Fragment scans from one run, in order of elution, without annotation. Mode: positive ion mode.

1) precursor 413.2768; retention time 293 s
413.2770; 1000 | 261.1330; 141 |
227.1403; 42

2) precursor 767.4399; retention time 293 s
767.4393; 1000 | 765.4293; 26 |
215.1288; 29 | 199.1314; 32

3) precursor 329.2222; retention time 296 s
329.2220; 119 | 258.1865; 69 |
208.1667; 200 | 207.1858; 47 |
155.1595; 25 | 154.1579; 245 |
138.1360; 75 | 137.1315; 699 |
134.0641; 26 | 122.0593; 99 |
109.0997; 43 | 106.0348; 61 |
105.0330; 1000 | 96.0871; 24 |
95.0856; 156 | 95.0482; 24 |
84.0436; 30 | 81.0690; 92 |
77.0377; 48 | 72.0453; 19

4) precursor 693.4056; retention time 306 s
693.4033; 1000 | 691.4078; 37 |
673.3686; 43 | 213.1470; 97

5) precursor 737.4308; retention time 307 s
737.4291; 1000 | 214.1514; 37 |
213.1492; 110

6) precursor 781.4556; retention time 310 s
781.4583; 1000 | 213.1481; 70

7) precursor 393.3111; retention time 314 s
393.3100; 375 | 376.2997; 220 |
375.3023; 470 | 305.2257; 69 |
267.2497; 273 | 266.2481; 1000 |
232.2184; 38 | 231.2100; 79 |
149.1328; 43 | 147.1161; 54 |
109.1002; 49 | 107.0836; 54 |
95.0827; 57 | 81.0719; 94

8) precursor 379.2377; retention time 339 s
379.2358; 84 | 259.1891; 24 |
258.1842; 173 | 257.1979; 28 |
155.1601; 15 | 154.1581; 165 |
138.1343; 31 | 137.1312; 261 |
134.0590; 88 | 123.0629; 11 |
122.0590; 244 | 109.1014; 11 |
106.0357; 86 | 105.0327; 1000 |
95.0845; 54 | 81.0681; 24 |
79.0529; 11 | 77.0383; 13

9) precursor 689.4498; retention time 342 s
689.4413; 1000 | 686.4056; 36 |
323.2620; 82 | 288.9223; 36

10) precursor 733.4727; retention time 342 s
733.4721; 1000 | 731.4507; 32 |
730.4349; 60 | 701.4226; 26 |
324.2644; 39 | 323.2583; 103

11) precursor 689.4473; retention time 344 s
689.4440; 1000 | 687.4283; 99 |
686.4131; 45 | 323.2601; 215

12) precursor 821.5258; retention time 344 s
821.5256; 1000 | 819.5106; 49 |
818.4891; 95 | 790.4753; 20 |
789.9670; 25 | 324.2604; 26 |
323.2559; 131

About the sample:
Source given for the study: Marine Sediment
Acquired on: impact
Study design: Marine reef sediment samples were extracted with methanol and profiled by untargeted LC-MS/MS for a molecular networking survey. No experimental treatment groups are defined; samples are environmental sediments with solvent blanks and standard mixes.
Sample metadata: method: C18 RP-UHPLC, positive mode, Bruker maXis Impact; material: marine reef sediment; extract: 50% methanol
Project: SEED Sediment Samples Dec 2018
Keywords: Marine Sediment, Reef, Soil
